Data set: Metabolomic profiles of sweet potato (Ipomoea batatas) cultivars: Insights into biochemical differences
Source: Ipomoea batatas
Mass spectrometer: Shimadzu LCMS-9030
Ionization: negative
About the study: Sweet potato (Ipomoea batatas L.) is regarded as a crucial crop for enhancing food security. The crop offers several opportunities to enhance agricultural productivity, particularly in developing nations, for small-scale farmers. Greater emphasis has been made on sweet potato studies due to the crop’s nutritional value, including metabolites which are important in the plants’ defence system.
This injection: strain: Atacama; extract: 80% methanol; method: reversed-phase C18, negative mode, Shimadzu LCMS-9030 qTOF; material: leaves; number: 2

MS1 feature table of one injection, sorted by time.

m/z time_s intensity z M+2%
425.0688 456 1.3e3 - -
509.2894 456 1.4e3 - -
408.1617 456 2.9e3 - -
627.2154 456 2.2e3 1 -
423.7670 456 2.2e3 - -
813.5034 456 9.8e2 - -
611.1993 457 1.1e3 - -
401.1338 457 1.0e3 - -
423.6862 457 2.0e3 - -
145.9267 457 1.5e3 - -
483.2094 457 1.2e3 - -
396.8920 457 1.1e3 - -
506.1750 457 9.9e2 - -
256.1806 457 1.3e3 - -
466.1674 457 3.4e3 - -
423.1814 457 1.5e3 - -
815.5012 458 1.3e3 - -
409.1642 458 1.0e3 - -
425.1142 458 1.0e3 - -
651.2482 458 3.1e3 1 -
592.2338 458 1.6e3 - -
381.2807 458 1.6e3 - -
973.4789 458 1.4e3 - -
321.2116 458 1.2e3 - -
424.6078 458 1.2e3 - -
424.1587 458 1.0e3 - -
423.7144 459 1.6e3 - -
583.3172 459 2.0e3 - -
423.6094 459 1.2e3 - -
423.1609 459 9.9e2 - -
467.1696 459 1.2e3 - -
423.8521 460 9.9e2 - -
423.8376 460 1.3e3 - -
423.9579 460 9.8e2 - -
623.2531 460 1.2e3 1 -
473.3072 461 1.9e3 - -
832.5085 461 2.1e3 - -
200.8587 461 1.1e3 - -
423.7200 462 1.1e3 3 -
423.4014 462 1.4e3 - -
873.5280 462 1.5e3 1 -
895.5112 463 1.7e3 - -
753.4450 463 1.3e3 1 -
617.1840 463 1.0e3 - -
590.1954 463 1.2e3 - -
452.2770 463 1.1e3 - -
423.3938 463 1.1e3 - -
281.1836 463 3.1e3 - -
585.2445 463 1.9e3 - -
281.2488 463 1.5e3 1 -
921.5252 463 1.1e3 - -
550.1968 463 1.9e3 - -
547.2451 464 1.7e3 - -
569.2273 464 1.3e3 - -
507.2263 464 1.4e3 - -
551.1964 464 1.2e3 - -
831.5047 464 4.1e3 - -
695.4675 465 1.2e3 - -
765.4455 465 1.1e3 - -
607.2578 465 2.7e3 1 -
485.3285 466 2.0e3 - -
313.2390 466 9.8e2 - -
791.5315 466 1.0e3 - -
449.4142 466 1.1e3 - -
299.2599 467 1.3e3 - -
791.5341 467 1.1e3 - -
281.1804 467 1.8e3 - -
480.3107 470 3.7e3 1 -
595.3993 470 1.8e3 - -
192.9289 470 1.1e3 - -
374.1329 470 3.6e3 1 42
594.3971 470 3.3e3 - -
652.4030 471 1.6e3 - -
443.1701 471 1.4e3 - -
609.3383 471 1.0e3 - -
384.1616 473 2.5e3 - -
839.4897 474 2.1e3 - -
745.5040 475 1.1e3 - -
437.2684 476 2.1e3 - -
515.2791 477 3.6e3 - -
995.5749 480 1.3e3 - -
841.5024 480 1.4e3 - -
468.1831 481 2.0e3 - -
915.5994 481 1.1e3 - -
117.9282 481 1.8e3 - -
381.1744 481 1.1e3 - -
914.5957 482 2.7e3 - -
846.6333 482 1.9e3 - -
851.5202 482 1.5e3 1 -
132.9231 482 3.7e3 - -
411.3177 482 1.1e3 - -
621.2642 482 1.1e3 - -
837.6088 482 1.1e3 - -
953.5725 482 1.5e3 - -
293.1771 482 1.1e3 - -
231.9318 482 1.3e3 - -
847.6367 482 1.2e3 - -
535.3867 482 1.9e3 1 -
353.2493 483 1.8e3 - -
516.2826 483 9.8e2 - -
